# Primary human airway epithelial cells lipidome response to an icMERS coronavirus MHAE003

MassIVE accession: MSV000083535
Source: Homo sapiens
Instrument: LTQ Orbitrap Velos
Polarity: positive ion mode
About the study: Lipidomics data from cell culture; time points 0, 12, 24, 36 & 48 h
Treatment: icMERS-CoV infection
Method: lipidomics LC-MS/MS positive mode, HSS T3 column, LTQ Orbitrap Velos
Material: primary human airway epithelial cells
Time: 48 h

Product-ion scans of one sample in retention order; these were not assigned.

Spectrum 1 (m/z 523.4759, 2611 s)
{"m_z": [506.4371,505.4784,491.5959,476.7037,465.2912,463.4181,239.2487,211.2045,123.1011,109.0701], "height": [124,1000,272,104,152,116,499,692,144,92]}

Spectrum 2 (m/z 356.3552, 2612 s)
{"m_z": [328.2964,327.1975,324.2680,285.7657,268.3069,267.2045,254.3018,222.2321,212.2347,125.1441], "height": [261,517,157,432,1000,423,266,177,395,186]}

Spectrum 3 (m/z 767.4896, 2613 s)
{"m_z": [750.8116,749.7990,707.7792,626.7766,613.7117,595.7104,573.7236,459.4279,429.3773,195.0967], "height": [45,67,25,96,44,1000,298,203,176,343]}

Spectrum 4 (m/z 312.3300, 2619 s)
{"m_z": [295.2924,269.2848,266.2845,256.2966,253.3052,252.2637,202.2196,192.2237,167.1436,97.0448], "height": [1000,164,202,192,344,614,128,174,177,550]}

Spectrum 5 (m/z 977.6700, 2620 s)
{"m_z": [959.9648,941.9667,914.8380,893.8492,892.8843,865.9799,865.0544,816.0153,713.7872,287.1370], "height": [546,358,463,513,1000,830,763,598,716,367]}

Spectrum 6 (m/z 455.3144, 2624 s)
{"m_z": [423.6557,422.6936,420.7460,419.6698,410.6992,398.4439,394.7425,343.2524,203.2458,155.1591], "height": [431,1000,279,211,344,481,220,202,215,188]}

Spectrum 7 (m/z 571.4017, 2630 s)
{"m_z": [563.0106,554.5995,553.6302,552.7177,528.5684,527.6585,513.7266,511.5465,507.5985,371.4107], "height": [271,419,1000,354,158,150,162,160,113,306]}

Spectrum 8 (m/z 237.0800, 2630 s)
{"m_z": [237.0830,195.0359,152.9889,134.9784,116.9679], "height": [137,1000,21,76,531]}

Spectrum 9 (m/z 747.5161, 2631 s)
{"m_z": [463.2213,185.0768,184.0732,124.9997], "height": [32,120,1000,20]}

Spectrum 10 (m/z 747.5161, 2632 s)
{"m_z": [730.7528,729.7327,689.6957,687.7920,649.8524,606.8156,562.8152,339.4015,185.1332,184.2047], "height": [197,769,160,211,166,263,136,260,136,1000]}

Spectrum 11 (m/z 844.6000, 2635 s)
{"m_z": [562.4887,541.4240,284.0220,283.0186,228.2045,227.2001,199.1683,192.0027,184.0731,120.9657], "height": [192,43,156,832,55,267,127,76,1000,48]}

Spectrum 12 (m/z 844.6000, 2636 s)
{"m_z": [826.8198,810.9493,800.7990,730.7192,724.7612,703.7177,659.8015,584.6543,562.3940,283.0982], "height": [833,139,157,206,60,79,1000,161,75,147]}
